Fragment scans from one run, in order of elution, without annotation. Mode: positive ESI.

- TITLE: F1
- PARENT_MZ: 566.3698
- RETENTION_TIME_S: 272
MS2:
81.070(6.8)
98.107(7.2)
102.069(7.0)
115.075(6.6)
125.090(6.4)
164.080(6.4)
177.050(7.4)
191.113(7.2)
210.109(9.6)
237.144(8.2)
245.135(9.8)
255.140(6.4)
267.107(6.6)
279.204(6.6)
283.121(7.0)
311.167(9.8)
334.166(6.4)
335.166(7.2)
337.196(7.6)
349.170(6.8)
359.195(8.0)
367.245(8.0)
373.153(9.0)
380.214(6.8)
381.269(6.6)
399.084(8.0)
457.179(10.8)
499.302(6.6)
505.311(17.3)
509.257(6.6)
517.276(6.8)
563.247(6.6)
563.358(100.0)
563.519(6.8)
564.290(17.7)
564.359(41.4)

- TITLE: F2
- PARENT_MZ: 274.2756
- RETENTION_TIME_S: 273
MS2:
88.072(4.9)
99.089(3.9)
102.092(3.1)
106.086(6.5)
121.094(3.7)
123.009(4.7)
135.118(2.8)
173.048(4.9)
175.149(3.0)
183.101(5.9)
185.141(2.5)
186.986(4.2)
201.170(3.0)
205.989(4.2)
212.232(4.9)
213.090(2.5)
217.112(2.5)
217.157(2.7)
225.114(5.2)
227.188(3.0)
230.244(3.1)
237.180(4.5)
238.188(5.3)
241.107(6.5)
248.092(3.9)
253.006(3.1)
255.206(4.5)
256.255(5.6)
260.150(3.1)
263.132(3.4)
267.143(3.1)
268.073(2.8)
269.326(3.6)
271.085(3.0)
274.273(100.0)

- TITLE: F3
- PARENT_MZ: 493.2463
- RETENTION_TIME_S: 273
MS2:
107.078(20.0)
121.055(24.0)
125.095(28.8)
146.035(26.4)
153.088(32.8)
155.104(20.8)
177.102(20.0)
193.158(36.0)
209.133(20.0)
213.082(23.2)
221.092(20.0)
255.091(22.4)
265.127(20.8)
305.166(32.8)
312.198(23.2)
319.191(22.4)
335.220(40.0)
337.164(23.2)
345.227(25.6)
346.177(24.0)
371.078(23.2)
382.161(20.8)
382.193(32.8)
385.137(25.6)
387.201(25.6)
399.140(20.8)
418.261(21.6)
420.291(26.4)
431.247(35.2)
439.285(39.2)
445.227(20.8)
475.349(30.4)
487.250(27.2)
490.280(46.4)
491.198(28.0)
491.290(100.0)

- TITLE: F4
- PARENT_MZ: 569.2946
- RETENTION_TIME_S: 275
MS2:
97.069(8.3)
123.037(8.8)
133.071(9.1)
134.087(9.9)
147.080(8.3)
155.107(10.6)
157.103(8.3)
179.035(11.1)
219.096(12.4)
225.115(8.3)
227.125(10.4)
233.156(8.1)
246.142(7.8)
251.126(11.1)
309.135(7.8)
329.205(7.8)
359.203(8.6)
363.154(8.3)
373.234(7.8)
395.202(12.1)
433.243(7.8)
450.298(7.8)
451.790(9.1)
463.286(8.8)
467.228(9.6)
479.287(9.6)
497.552(8.1)
549.296(10.6)
553.300(8.1)
565.384(11.1)
566.372(49.5)
566.468(10.6)
567.281(16.2)
567.338(31.3)
567.391(9.9)
569.295(100.0)

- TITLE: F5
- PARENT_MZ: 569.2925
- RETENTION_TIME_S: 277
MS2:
87.062(5.1)
101.063(5.6)
109.027(4.8)
109.082(5.1)
109.099(4.7)
114.070(5.4)
127.071(5.7)
143.071(6.7)
147.118(6.5)
153.090(8.1)
155.143(5.7)
173.122(7.6)
175.143(5.3)
182.121(7.6)
209.153(5.9)
222.090(6.7)
223.069(5.4)
227.132(7.0)
243.136(6.2)
251.135(5.7)
252.135(9.6)
261.186(7.0)
306.154(5.0)
357.123(5.1)
358.163(5.6)
358.245(5.4)
359.209(5.0)
361.199(5.1)
377.694(6.7)
381.206(7.0)
415.249(5.6)
421.230(5.4)
469.309(5.1)
566.368(26.7)
567.338(22.3)
569.295(100.0)

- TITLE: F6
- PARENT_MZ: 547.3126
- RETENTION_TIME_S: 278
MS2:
97.066(12.1)
103.077(13.5)
125.091(8.5)
133.087(11.8)
143.105(13.5)
171.104(27.5)
177.120(12.3)
179.145(9.2)
197.117(10.1)
203.144(11.6)
213.121(8.7)
217.109(13.3)
227.131(18.6)
235.155(13.0)
259.124(8.5)
263.124(13.3)
319.186(8.5)
319.233(9.7)
331.152(11.6)
341.198(8.9)
359.204(22.0)
361.234(12.1)
369.228(13.3)
387.202(18.1)
388.248(14.5)
390.166(9.4)
391.235(9.7)
415.241(11.3)
484.063(10.4)
489.316(8.2)
492.400(8.5)
511.287(9.2)
529.309(30.9)
531.357(8.2)
544.963(9.4)
545.344(100.0)

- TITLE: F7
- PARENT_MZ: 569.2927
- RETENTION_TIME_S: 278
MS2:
81.068(11.9)
89.057(14.7)
123.042(13.3)
133.085(32.1)
165.092(11.9)
173.125(13.0)
175.109(11.6)
177.113(15.4)
179.184(11.3)
209.136(18.8)
211.097(12.3)
227.134(11.9)
233.117(12.3)
235.173(14.3)
250.176(13.0)
251.120(14.3)
259.134(12.3)
280.111(12.3)
285.164(11.9)
299.163(11.9)
309.168(16.0)
328.316(14.0)
365.160(17.1)
367.259(12.6)
390.749(13.3)
415.229(22.2)
438.215(18.8)
517.311(12.3)
537.339(13.3)
551.365(16.4)
566.374(43.0)
566.460(11.9)
566.482(13.3)
567.315(52.9)
567.366(30.0)
569.293(100.0)

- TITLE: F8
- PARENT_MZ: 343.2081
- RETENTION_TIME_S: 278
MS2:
79.052(3.7)
95.045(3.8)
99.984(3.1)
109.099(3.8)
113.098(4.1)
123.122(3.3)
125.096(6.1)
133.103(3.4)
151.075(3.8)
154.943(3.4)
155.105(3.1)
163.078(6.0)
175.094(3.9)
181.108(4.1)
183.103(3.7)
189.059(4.2)
191.143(3.3)
203.063(3.1)
203.093(5.4)
203.177(3.7)
209.058(3.5)
233.112(5.2)
237.062(4.3)
240.231(11.7)
245.055(3.4)
256.178(3.1)
287.827(3.8)
291.116(3.1)
310.148(4.5)
315.134(3.8)
318.845(5.3)
323.306(5.8)
341.230(6.7)
341.268(8.6)
341.323(14.4)
343.211(100.0)

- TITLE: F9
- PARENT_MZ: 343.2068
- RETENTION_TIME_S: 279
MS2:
85.090(4.3)
86.095(3.5)
90.051(4.8)
131.003(3.9)
147.119(3.1)
163.113(3.2)
172.957(3.4)
191.067(4.3)
191.147(6.3)
193.112(3.9)
195.153(5.0)
202.096(4.2)
207.101(3.6)
211.059(4.9)
224.132(4.8)
225.196(4.5)
228.103(3.4)
234.104(3.4)
240.117(3.8)
240.230(3.4)
243.126(3.6)
244.057(3.9)
245.069(4.9)
251.082(3.9)
256.128(4.6)
278.184(3.8)
287.046(3.5)
311.213(3.6)
319.003(3.2)
323.305(4.5)
325.208(4.6)
341.120(6.9)
341.174(8.3)
341.263(10.6)
341.317(31.1)
343.208(100.0)

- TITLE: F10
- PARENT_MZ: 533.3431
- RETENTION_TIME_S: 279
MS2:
102.066(16.5)
111.080(37.4)
125.095(18.7)
133.085(34.6)
147.101(17.0)
155.102(33.0)
171.092(28.0)
175.146(19.8)
184.073(100.0)
204.134(27.5)
225.114(28.0)
227.133(24.2)
229.125(21.4)
245.136(17.6)
257.157(19.8)
282.076(18.7)
307.194(27.5)
312.268(17.6)
343.715(18.7)
367.228(20.3)
369.224(20.3)
370.857(19.2)
373.213(22.5)
374.226(29.1)
376.663(17.0)
446.187(19.8)
447.245(17.6)
515.326(56.6)
516.318(23.1)
518.323(35.2)
525.790(22.5)
530.319(18.7)
530.366(19.8)
530.957(34.6)
531.308(61.6)
531.368(69.3)

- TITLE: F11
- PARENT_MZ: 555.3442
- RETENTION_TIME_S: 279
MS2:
89.059(65.4)
97.067(39.3)
126.050(37.4)
133.081(55.2)
143.106(57.9)
147.119(45.8)
151.107(57.0)
153.093(44.8)
155.104(72.9)
183.102(73.8)
189.107(33.6)
191.140(34.6)
196.116(42.1)
210.157(33.6)
227.054(31.8)
227.123(49.5)
227.150(31.8)
279.202(45.8)
295.189(41.1)
297.202(38.3)
309.693(33.6)
327.199(44.8)
347.159(43.0)
370.259(35.5)
381.228(35.5)
395.216(49.5)
402.651(38.3)
409.168(33.6)
432.705(36.4)
451.324(36.4)
477.216(35.5)
535.332(51.4)
539.359(33.6)
552.279(56.1)
553.262(62.6)
553.330(100.0)

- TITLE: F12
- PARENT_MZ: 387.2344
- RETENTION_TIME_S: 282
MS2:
109.095(5.4)
112.953(6.4)
115.093(8.4)
119.088(5.4)
125.092(6.9)
136.045(8.1)
143.035(5.9)
151.106(12.3)
167.108(14.1)
180.070(5.9)
223.161(6.2)
237.072(5.4)
238.134(5.7)
241.073(5.7)
255.146(9.4)
256.141(8.4)
264.172(6.9)
264.798(5.9)
293.115(5.9)
297.145(6.4)
313.175(5.4)
315.231(6.9)
320.135(6.4)
339.131(7.2)
339.263(5.7)
344.132(5.4)
367.303(6.2)
368.072(6.2)
369.219(9.4)
369.264(12.1)
370.324(8.9)
371.269(6.9)
374.670(6.2)
380.196(6.9)
385.231(11.4)
387.237(100.0)

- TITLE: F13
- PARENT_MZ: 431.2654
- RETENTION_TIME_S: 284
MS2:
83.052(18.7)
97.032(18.7)
107.082(20.9)
123.122(42.5)
125.103(35.8)
129.057(20.9)
133.064(100.0)
135.078(20.1)
137.137(21.6)
140.985(19.4)
157.013(20.1)
163.109(37.3)
167.070(17.9)
173.026(19.4)
173.052(19.4)
200.086(23.1)
203.070(22.4)
215.135(23.1)
221.114(23.9)
233.120(17.9)
236.155(21.6)
247.129(19.4)
249.190(20.1)
276.171(25.4)
277.221(28.3)
289.138(17.9)
292.192(17.9)
297.130(32.8)
307.197(23.1)
323.152(23.9)
347.223(23.9)
375.264(21.6)
406.229(23.9)
429.217(25.4)
429.262(54.5)
429.740(23.1)

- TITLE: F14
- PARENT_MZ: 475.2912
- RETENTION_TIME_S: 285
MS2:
159.119(4.2)
169.060(5.0)
169.137(4.5)
173.078(4.0)
173.124(4.5)
181.065(4.0)
191.107(4.7)
207.133(6.4)
209.117(4.4)
210.117(4.7)
219.094(4.0)
227.141(7.6)
247.136(5.2)
263.206(5.0)
275.138(4.2)
297.166(4.4)
307.043(5.0)
313.230(4.5)
316.283(7.0)
329.158(4.2)
340.165(5.0)
362.864(4.5)
379.334(4.4)
385.186(4.9)
395.299(7.7)
401.265(10.7)
434.267(4.7)
455.246(4.4)
455.331(4.9)
459.271(9.1)
465.543(5.0)
471.977(4.5)
472.236(5.0)
472.817(5.2)
473.255(23.8)
475.292(100.0)

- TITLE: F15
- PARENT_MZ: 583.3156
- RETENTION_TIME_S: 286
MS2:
89.059(9.4)
123.040(4.4)
123.077(7.9)
126.068(5.1)
133.084(14.0)
153.089(5.6)
163.148(7.8)
167.052(4.7)
187.110(6.8)
189.089(4.5)
192.139(4.3)
205.121(5.9)
231.168(5.6)
267.151(4.5)
273.118(4.5)
291.177(4.4)
300.206(4.3)
311.143(7.0)
381.192(4.4)
391.234(4.4)
393.200(4.9)
395.204(10.4)
409.217(6.8)
423.193(4.7)
449.224(6.4)
452.206(4.7)
509.245(5.1)
558.018(4.4)
567.395(5.6)
570.327(4.4)
580.311(9.3)
580.346(13.2)
581.287(11.4)
581.341(13.0)
581.392(5.7)
583.309(100.0)

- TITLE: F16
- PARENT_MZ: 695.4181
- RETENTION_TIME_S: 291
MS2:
89.060(7.5)
135.115(7.1)
147.106(6.3)
160.018(7.6)
177.094(7.5)
184.077(6.7)
221.131(7.5)
227.126(5.9)
236.144(6.7)
297.124(6.3)
301.080(7.6)
305.149(8.0)
307.187(6.3)
335.213(7.3)
347.190(9.6)
371.211(6.5)
385.242(8.0)
407.238(5.7)
423.235(6.1)
444.267(7.5)
457.680(5.9)
465.253(6.5)
475.228(8.6)
556.288(6.5)
609.323(7.5)
623.314(11.3)
624.613(5.7)
644.401(7.8)
669.413(6.5)
674.349(10.7)
681.367(5.7)
692.096(6.1)
692.404(7.5)
693.355(19.9)
693.447(13.0)
695.416(100.0)

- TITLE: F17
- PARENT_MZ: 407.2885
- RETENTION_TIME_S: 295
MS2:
89.062(10.0)
99.079(11.3)
123.082(9.3)
123.115(9.6)
129.061(10.0)
142.024(9.0)
145.105(23.9)
147.056(9.6)
161.093(12.0)
163.112(9.0)
165.087(9.6)
187.138(8.6)
190.082(7.6)
195.129(10.6)
203.098(8.6)
213.981(8.0)
215.136(12.3)
236.126(9.0)
238.151(8.3)
249.153(8.0)
271.216(8.3)
281.042(8.6)
291.233(8.6)
293.178(8.6)
296.232(7.6)
300.171(11.0)
303.188(12.3)
317.133(9.3)
357.192(9.3)
386.220(8.0)
387.020(8.3)
391.267(8.3)
405.147(9.3)
405.194(14.3)
405.264(27.9)
407.291(100.0)

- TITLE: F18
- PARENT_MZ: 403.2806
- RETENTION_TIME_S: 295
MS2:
85.065(8.2)
89.060(7.4)
97.060(10.1)
108.080(6.3)
121.062(6.5)
134.097(9.3)
166.077(8.2)
169.009(5.5)
171.133(5.5)
177.090(6.3)
207.038(6.0)
221.140(9.8)
226.082(5.7)
237.077(8.4)
239.072(5.7)
243.055(8.4)
250.037(6.8)
298.027(7.6)
306.159(8.2)
306.237(6.0)
331.234(5.7)
337.115(9.8)
337.699(9.0)
343.224(6.5)
345.198(13.9)
345.245(10.9)
349.230(6.3)
360.214(7.6)
375.949(8.4)
376.139(6.0)
383.260(6.0)
387.235(7.6)
391.677(8.2)
393.211(7.1)
401.250(16.1)
403.281(100.0)

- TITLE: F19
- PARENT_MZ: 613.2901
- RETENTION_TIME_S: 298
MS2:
87.044(9.9)
89.057(28.9)
133.098(10.4)
143.107(8.7)
166.091(10.2)
175.097(13.1)
191.101(9.0)
193.118(29.6)
193.156(11.9)
209.048(12.6)
211.081(10.9)
214.111(9.2)
221.145(12.1)
227.059(15.5)
227.128(17.2)
234.116(9.0)
235.155(10.7)
245.072(16.3)
263.080(21.4)
301.098(20.1)
373.220(9.7)
391.208(9.7)
407.247(9.7)
425.186(59.5)
426.187(20.9)
427.240(11.7)
443.190(12.4)
453.180(11.4)
567.762(9.7)
594.614(9.5)
595.349(9.2)
597.326(17.5)
610.330(10.9)
611.294(45.6)
611.342(43.5)
613.293(100.0)

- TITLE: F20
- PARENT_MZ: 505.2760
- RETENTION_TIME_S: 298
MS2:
89.059(9.4)
109.100(8.5)
160.084(7.0)
161.134(7.7)
163.075(7.2)
165.120(7.7)
171.129(8.5)
174.044(7.2)
210.137(6.5)
223.176(9.2)
232.184(8.9)
233.162(7.0)
233.202(6.5)
235.101(10.1)
256.023(6.8)
263.232(7.0)
308.255(9.4)
309.263(9.4)
311.201(7.7)
317.170(70.5)
318.173(18.4)
319.180(8.5)
325.115(7.2)
326.272(10.4)
332.249(8.5)
344.281(7.5)
345.288(7.2)
407.142(7.7)
459.253(7.5)
485.331(8.0)
502.283(7.7)
503.228(6.8)
503.293(42.0)
503.348(100.0)
503.409(12.3)
505.278(75.6)

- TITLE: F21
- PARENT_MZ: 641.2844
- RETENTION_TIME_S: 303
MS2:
82.016(6.1)
89.057(6.2)
97.063(8.8)
125.094(6.1)
133.083(10.0)
153.105(6.2)
168.116(7.3)
175.126(5.2)
177.112(13.0)
217.157(5.8)
227.059(25.5)
227.126(21.0)
228.137(7.2)
245.073(13.8)
249.167(7.7)
263.075(13.5)
285.100(6.4)
301.092(6.8)
331.203(7.6)
353.211(5.3)
402.228(5.3)
428.736(5.4)
448.038(6.6)
453.183(30.7)
454.177(9.6)
469.253(6.5)
471.192(15.4)
472.197(5.6)
481.241(6.0)
606.374(7.0)
623.341(5.4)
625.379(5.3)
638.355(11.7)
638.391(9.7)
639.336(22.0)
641.286(100.0)

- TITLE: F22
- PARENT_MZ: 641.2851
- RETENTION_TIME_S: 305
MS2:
85.104(12.5)
87.038(10.3)
89.058(31.6)
107.086(13.1)
131.086(20.0)
133.085(21.3)
173.115(31.6)
174.116(13.1)
177.112(44.4)
177.170(14.1)
195.133(13.7)
199.165(10.3)
207.100(15.3)
209.141(17.5)
221.140(13.1)
227.058(20.0)
227.128(40.3)
235.158(13.1)
245.068(13.7)
246.075(12.8)
249.173(11.2)
249.814(11.2)
319.138(10.9)
335.231(10.3)
358.720(10.6)
424.029(10.6)
443.280(11.6)
452.255(15.9)
509.742(11.2)
538.293(11.6)
611.350(11.6)
638.423(26.9)
639.300(20.6)
639.358(27.5)
639.404(18.1)
641.281(100.0)

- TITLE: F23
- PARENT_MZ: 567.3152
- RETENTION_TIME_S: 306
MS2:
89.058(12.8)
117.049(4.8)
124.082(8.6)
133.084(18.1)
139.073(7.3)
160.053(5.2)
199.775(4.8)
215.128(5.2)
235.142(5.1)
238.122(5.7)
245.118(5.7)
269.161(5.2)
303.176(5.1)
309.119(5.2)
337.203(7.0)
379.229(5.1)
393.233(8.3)
395.208(10.0)
409.227(6.7)
414.212(5.1)
440.258(4.9)
447.262(6.1)
448.285(5.4)
455.236(4.9)
472.244(6.2)
513.595(5.5)
529.410(6.0)
537.272(5.2)
548.401(5.7)
551.341(7.3)
558.077(5.2)
564.295(11.0)
564.350(34.7)
565.302(29.8)
565.364(29.5)
567.315(100.0)

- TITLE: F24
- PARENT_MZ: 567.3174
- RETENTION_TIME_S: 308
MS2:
89.059(17.3)
119.079(7.1)
143.089(8.6)
147.107(6.7)
151.110(11.1)
155.101(10.2)
175.113(6.9)
177.110(16.0)
189.043(6.7)
197.190(14.0)
213.106(10.4)
226.154(8.0)
235.170(8.0)
237.152(7.3)
263.121(8.0)
295.105(6.9)
347.215(10.0)
349.180(9.3)
372.691(7.8)
373.181(6.7)
395.195(7.8)
407.236(8.0)
417.462(9.1)
448.273(10.9)
454.193(7.5)
478.261(11.7)
500.296(7.5)
511.380(8.0)
533.271(8.2)
535.308(7.3)
549.323(8.0)
564.311(13.1)
564.361(25.5)
565.291(40.1)
565.334(28.1)
567.313(100.0)

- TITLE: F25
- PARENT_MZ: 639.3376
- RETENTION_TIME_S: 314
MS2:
89.064(12.9)
97.099(15.7)
99.092(10.7)
101.059(12.5)
103.073(10.7)
124.080(9.1)
131.066(9.4)
133.085(15.7)
177.113(42.9)
184.123(19.4)
202.129(9.7)
209.154(16.0)
227.132(11.6)
229.142(11.6)
234.108(11.9)
247.171(11.0)
251.091(13.2)
259.085(16.3)
269.196(10.0)
276.104(13.5)
331.723(13.2)
339.177(11.6)
399.235(11.6)
415.998(9.4)
432.214(9.4)
451.221(12.9)
469.349(11.9)
524.638(11.3)
544.249(10.7)
581.346(10.0)
584.329(13.2)
589.700(11.3)
636.395(23.5)
637.319(49.9)
637.388(40.7)
639.338(100.0)

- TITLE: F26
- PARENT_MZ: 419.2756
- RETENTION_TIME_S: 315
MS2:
94.038(2.4)
133.102(6.2)
139.090(2.1)
159.115(2.8)
175.082(2.4)
176.993(2.8)
185.132(3.0)
193.121(2.2)
193.159(2.2)
199.074(2.6)
211.144(2.8)
213.163(2.6)
215.141(2.6)
283.171(2.6)
302.227(2.3)
304.145(2.2)
305.092(4.0)
321.197(2.8)
326.673(4.4)
341.248(2.7)
355.126(3.9)
355.174(2.2)
369.209(3.6)
371.205(5.6)
375.955(2.2)
381.228(2.4)
387.261(3.9)
388.205(3.2)
397.147(3.1)
401.263(4.9)
403.227(3.0)
417.101(3.0)
417.232(4.0)
417.267(15.7)
417.757(3.3)
419.276(100.0)

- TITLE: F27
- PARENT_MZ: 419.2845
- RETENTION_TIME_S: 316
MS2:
83.054(11.2)
113.065(14.5)
115.055(12.3)
119.089(18.4)
145.102(14.5)
152.116(20.1)
161.124(14.0)
167.077(12.8)
173.060(14.5)
175.111(12.3)
181.060(11.2)
195.095(21.8)
203.177(11.7)
251.205(21.8)
261.143(18.4)
275.277(11.7)
286.210(13.4)
288.111(13.4)
293.695(19.5)
307.147(24.0)
317.214(15.6)
338.137(19.5)
338.719(16.8)
355.257(11.7)
364.203(15.1)
372.672(12.3)
376.951(15.1)
385.276(11.7)
387.252(14.0)
388.206(15.6)
389.190(11.7)
401.196(11.7)
401.268(17.3)
411.738(12.8)
417.228(45.3)
417.263(100.0)

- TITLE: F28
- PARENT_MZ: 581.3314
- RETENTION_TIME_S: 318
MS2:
120.086(4.4)
122.061(5.4)
124.076(4.1)
131.090(4.4)
153.102(6.1)
177.108(6.7)
209.143(5.8)
249.144(4.0)
267.156(4.0)
283.149(4.0)
284.185(4.5)
285.164(4.3)
295.168(4.0)
303.181(4.0)
311.199(4.6)
319.223(6.5)
327.096(5.5)
369.698(5.3)
402.214(4.5)
409.215(6.6)
423.714(4.6)
425.162(7.4)
451.327(4.1)
455.221(7.2)
495.087(4.8)
523.276(4.3)
530.424(4.3)
543.382(4.3)
561.319(4.5)
567.328(5.2)
578.341(9.2)
578.769(4.6)
579.312(20.1)
579.352(28.0)
579.399(6.1)
581.330(100.0)

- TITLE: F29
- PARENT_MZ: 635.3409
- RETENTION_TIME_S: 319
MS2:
81.066(8.6)
101.094(7.9)
113.058(7.2)
133.086(8.2)
209.123(6.6)
227.125(6.1)
249.110(44.4)
317.212(8.1)
319.221(23.8)
320.163(7.2)
320.273(8.4)
321.180(8.4)
321.238(8.4)
333.201(9.9)
335.239(6.6)
341.205(7.2)
353.312(6.5)
360.247(6.3)
366.198(6.5)
380.175(7.9)
388.241(6.1)
397.224(7.2)
421.236(7.5)
437.204(6.5)
447.227(8.1)
449.243(7.7)
475.238(11.3)
476.223(8.1)
603.390(6.5)
614.377(7.2)
632.370(9.5)
632.422(10.4)
633.062(8.2)
633.356(21.0)
633.412(15.1)
635.344(100.0)

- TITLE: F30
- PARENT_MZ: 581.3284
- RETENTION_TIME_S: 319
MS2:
99.081(6.7)
104.033(5.5)
125.105(5.7)
125.139(5.2)
133.085(7.1)
141.094(5.4)
143.101(8.4)
155.017(4.9)
155.107(5.7)
161.036(6.8)
173.124(5.7)
189.041(5.0)
211.095(13.1)
227.125(6.5)
247.131(7.8)
252.139(5.4)
293.213(7.3)
309.178(6.7)
352.295(5.0)
383.313(5.7)
387.240(6.0)
393.220(9.4)
403.192(5.5)
405.222(5.0)
407.246(5.2)
421.219(10.1)
421.254(9.1)
423.775(6.7)
448.207(5.2)
561.333(5.8)
562.280(5.2)
567.365(6.8)
578.341(8.4)
578.371(13.0)
579.356(26.0)
581.331(100.0)

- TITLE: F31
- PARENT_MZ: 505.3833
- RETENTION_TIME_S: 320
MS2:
90.051(4.5)
95.051(5.9)
97.069(5.0)
109.019(4.6)
125.095(5.3)
127.112(5.9)
161.098(5.4)
166.100(6.5)
169.116(5.4)
174.128(4.7)
183.141(5.1)
203.154(6.3)
217.055(4.0)
221.156(5.3)
225.100(32.8)
226.093(7.2)
237.160(4.9)
241.085(4.2)
249.109(4.7)
275.135(4.2)
282.283(12.5)
317.129(4.3)
339.186(6.3)
339.678(5.1)
350.168(5.5)
350.319(100.0)
351.319(35.5)
363.116(4.6)
387.265(4.0)
389.204(6.1)
453.341(9.9)
485.253(4.9)
502.290(7.0)
503.334(27.7)
503.445(4.5)
505.386(94.2)

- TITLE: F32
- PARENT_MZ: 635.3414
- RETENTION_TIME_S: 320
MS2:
117.094(6.1)
124.083(6.3)
133.085(7.3)
133.104(7.3)
135.075(5.6)
149.094(6.1)
157.090(7.2)
167.144(6.6)
174.121(5.9)
175.113(7.0)
197.125(9.1)
203.055(5.7)
211.142(7.3)
249.106(10.4)
304.165(5.4)
309.126(6.8)
319.227(11.3)
321.183(7.3)
326.184(6.1)
333.117(5.9)
335.229(6.6)
363.210(6.5)
397.238(6.1)
427.265(5.9)
475.230(12.0)
499.580(5.6)
505.249(6.1)
615.363(8.8)
621.389(6.8)
629.756(7.7)
631.416(6.8)
632.320(8.6)
632.417(13.8)
633.365(32.6)
633.413(29.0)
635.342(100.0)

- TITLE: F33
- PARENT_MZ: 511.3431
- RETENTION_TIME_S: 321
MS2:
83.086(5.4)
93.067(6.7)
101.066(7.3)
107.066(6.3)
109.096(5.2)
111.080(5.9)
115.060(5.6)
124.997(6.9)
133.043(6.7)
133.092(6.5)
143.086(8.6)
155.098(6.5)
163.116(7.4)
173.138(5.9)
181.122(5.2)
187.128(6.9)
209.157(7.3)
232.140(7.4)
235.028(5.4)
253.156(5.8)
255.181(5.8)
267.265(6.1)
273.179(5.2)
279.243(5.6)
296.931(5.4)
321.130(6.5)
326.249(5.9)
403.688(5.9)
408.681(5.2)
437.335(6.3)
445.809(5.6)
475.375(5.4)
487.295(6.1)
508.430(10.4)
509.310(9.3)
511.340(100.0)

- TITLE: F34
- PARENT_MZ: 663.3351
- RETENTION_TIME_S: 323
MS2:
89.058(5.9)
125.095(5.1)
133.084(8.6)
143.108(4.1)
167.103(3.9)
176.986(4.0)
177.102(5.1)
184.072(6.1)
199.130(6.0)
227.130(5.0)
249.114(7.6)
250.103(3.7)
275.257(3.7)
318.203(4.6)
347.171(5.2)
351.133(3.8)
363.097(4.4)
380.250(4.0)
393.218(3.9)
396.717(5.3)
437.215(7.0)
447.247(6.4)
475.235(9.6)
478.289(3.7)
491.304(3.7)
498.373(3.7)
524.378(4.6)
529.306(4.6)
594.408(4.1)
616.301(5.0)
625.326(3.8)
643.405(6.9)
644.381(5.7)
660.378(6.4)
661.389(14.3)
663.332(100.0)

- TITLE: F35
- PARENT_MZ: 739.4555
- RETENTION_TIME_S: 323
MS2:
133.089(10.4)
165.086(9.2)
177.114(14.1)
184.079(16.8)
207.057(8.6)
212.115(9.5)
213.137(9.8)
221.152(8.6)
229.137(10.1)
259.114(9.8)
289.090(8.6)
305.159(11.9)
325.195(8.9)
353.237(11.6)
379.344(11.0)
407.247(9.2)
409.214(9.5)
420.214(9.8)
445.707(11.9)
450.481(11.9)
452.263(9.2)
483.365(19.3)
484.383(11.0)
488.275(9.2)
551.333(9.5)
580.361(10.4)
583.306(10.4)
589.357(9.5)
666.332(11.6)
723.414(9.2)
735.439(15.3)
736.418(10.4)
736.447(18.3)
737.382(30.6)
737.504(100.0)
739.452(53.2)

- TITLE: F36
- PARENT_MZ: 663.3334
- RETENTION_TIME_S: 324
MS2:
80.053(4.0)
85.063(3.5)
107.088(4.6)
123.081(5.7)
133.086(5.0)
151.077(3.5)
171.104(3.7)
184.123(3.8)
191.127(5.9)
205.141(3.5)
209.124(3.6)
228.143(4.7)
229.167(5.2)
249.107(13.5)
331.185(4.1)
350.386(3.5)
367.199(6.2)
437.215(5.3)
475.226(17.5)
476.242(5.9)
490.790(3.8)
518.317(3.7)
519.329(3.5)
531.341(5.9)
595.371(4.0)
616.421(4.2)
639.397(3.8)
645.417(3.7)
647.369(4.8)
659.443(4.9)
660.329(3.6)
660.387(7.9)
661.367(10.4)
661.395(11.4)
661.443(5.1)
663.337(100.0)

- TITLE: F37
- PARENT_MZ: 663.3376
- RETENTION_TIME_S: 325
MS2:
124.082(5.2)
124.997(5.2)
125.099(6.9)
133.083(11.1)
153.092(5.2)
157.107(5.2)
158.091(4.8)
163.113(7.4)
171.099(7.6)
173.114(4.6)
184.070(10.5)
212.151(7.8)
219.152(4.8)
227.060(6.1)
227.131(6.3)
249.109(6.8)
256.157(4.8)
351.270(4.8)
363.216(4.8)
371.199(7.1)
407.211(5.3)
415.255(5.1)
437.216(13.4)
462.341(4.8)
475.239(11.5)
476.222(5.2)
501.275(6.8)
502.286(6.2)
545.317(5.8)
547.339(6.1)
572.339(5.2)
583.326(5.1)
654.882(6.5)
659.848(5.1)
661.393(17.7)
663.331(100.0)

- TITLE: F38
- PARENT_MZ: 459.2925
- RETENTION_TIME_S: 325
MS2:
83.048(3.9)
93.068(9.7)
109.099(6.7)
111.118(4.1)
127.074(3.5)
127.107(4.5)
133.098(5.8)
135.082(3.3)
165.075(3.5)
180.108(5.4)
203.147(4.6)
214.967(3.5)
216.126(3.6)
243.095(3.5)
247.127(3.5)
253.106(4.5)
253.169(4.8)
253.285(4.8)
254.164(4.1)
261.144(5.4)
267.191(3.5)
271.143(3.5)
271.214(3.5)
280.124(3.6)
302.276(3.9)
303.166(3.8)
315.240(3.5)
324.161(3.5)
341.207(4.4)
350.314(4.4)
433.205(3.6)
439.338(4.6)
445.069(7.0)
457.256(11.9)
457.328(12.0)
459.291(100.0)

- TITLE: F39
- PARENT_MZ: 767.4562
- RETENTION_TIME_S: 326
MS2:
87.046(12.8)
89.059(6.5)
93.068(5.2)
151.086(6.2)
151.121(5.2)
153.103(7.0)
171.105(9.3)
173.095(6.7)
180.126(6.0)
227.127(6.2)
228.141(6.7)
247.107(6.3)
265.162(5.7)
295.180(6.3)
301.090(5.7)
327.846(5.7)
332.167(5.5)
333.217(5.8)
349.214(5.3)
421.223(5.8)
441.193(6.5)
497.289(6.0)
511.312(6.8)
512.335(6.3)
541.660(6.2)
579.350(8.8)
581.349(5.3)
685.139(5.3)
745.416(6.0)
763.417(10.7)
763.514(7.5)
764.453(6.0)
765.367(12.3)
765.423(15.2)
765.464(15.0)
767.460(100.0)

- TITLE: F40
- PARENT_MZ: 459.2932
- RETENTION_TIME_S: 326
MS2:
79.053(5.0)
81.032(5.3)
119.083(14.5)
123.114(4.1)
124.081(5.6)
125.093(3.7)
127.108(3.7)
133.088(4.9)
137.131(4.0)
153.099(7.1)
157.063(6.5)
173.133(3.7)
179.115(5.3)
185.043(4.4)
191.106(3.8)
199.171(7.5)
200.171(3.7)
225.111(4.3)
251.124(4.4)
261.132(7.0)
267.156(3.7)
277.216(6.7)
282.279(4.3)
283.102(4.3)
291.117(3.7)
351.177(3.8)
367.306(5.3)
399.789(3.8)
421.273(4.0)
439.296(4.9)
441.330(5.0)
457.255(6.2)
457.290(14.2)
457.347(9.2)
457.410(4.1)
459.291(100.0)
